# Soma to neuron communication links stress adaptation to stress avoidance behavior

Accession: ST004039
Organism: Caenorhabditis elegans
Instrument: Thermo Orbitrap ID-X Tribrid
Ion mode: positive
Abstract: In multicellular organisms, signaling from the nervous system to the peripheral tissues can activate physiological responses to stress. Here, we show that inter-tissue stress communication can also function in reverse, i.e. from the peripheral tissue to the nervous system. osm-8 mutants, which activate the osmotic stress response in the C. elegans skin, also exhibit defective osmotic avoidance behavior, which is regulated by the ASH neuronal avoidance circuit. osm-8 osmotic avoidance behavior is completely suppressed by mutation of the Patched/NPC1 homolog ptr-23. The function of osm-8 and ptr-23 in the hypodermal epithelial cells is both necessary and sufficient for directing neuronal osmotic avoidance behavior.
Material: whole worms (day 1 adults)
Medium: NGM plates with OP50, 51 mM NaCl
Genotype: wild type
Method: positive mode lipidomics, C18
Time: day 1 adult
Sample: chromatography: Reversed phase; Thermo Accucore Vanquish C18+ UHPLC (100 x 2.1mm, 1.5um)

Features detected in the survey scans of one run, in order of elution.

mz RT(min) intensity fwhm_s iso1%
966.8474 21.30 1.1e6 6 -
1026.9415 21.30 8.5e5 14 71
937.8950 21.30 7.9e5 17 27
923.8830 21.30 7.1e5 8 30
1038.9412 21.30 2.7e5 17 -
884.8050 21.30 2.6e5 11 -
885.8100 21.30 2.5e5 9 -
896.7755 21.30 2.4e5 6 -
910.7920 21.32 2.0e5 8 -
872.8065 21.35 1.6e6 6 50
886.8222 21.35 1.1e6 9 56
980.8617 21.35 8.5e5 8 81
912.8374 21.35 5.6e5 12 61
846.7902 21.35 1.9e5 9 -
1006.8776 21.35 1.6e5 9 -
822.7906 21.35 1.6e5 8 -
898.8217 21.37 6.2e5 9 70
935.8027 21.37 4.0e5 8 -
924.8364 21.37 2.6e5 12 79
1053.9595 21.37 1.7e5 9 -
867.8196 21.40 1.7e6 11 31
982.8788 21.40 1.1e6 14 66
848.8062 21.40 7.9e5 9 72
1040.9567 21.40 5.2e5 11 90
835.7943 21.40 2.1e5 14 -
970.9131 21.40 1.6e5 12 86
979.9393 21.42 3.4e5 20 -
266.2437 21.42 2.0e5 34 -
994.8793 21.45 9.3e5 6 73
951.9101 21.45 4.5e5 21 40
502.3163 21.45 2.3e5 30 -
984.9306 21.45 2.1e5 9 86
881.8360 21.47 1.4e6 9 30
836.8059 21.47 1.1e6 6 51
860.8064 21.47 1.0e6 14 60
923.8023 21.47 2.6e5 6 -
329.2468 21.47 1.7e5 26 -
850.8217 21.50 1.9e6 8 56
914.8528 21.50 1.9e6 9 70
978.9333 21.50 1.5e6 14 -
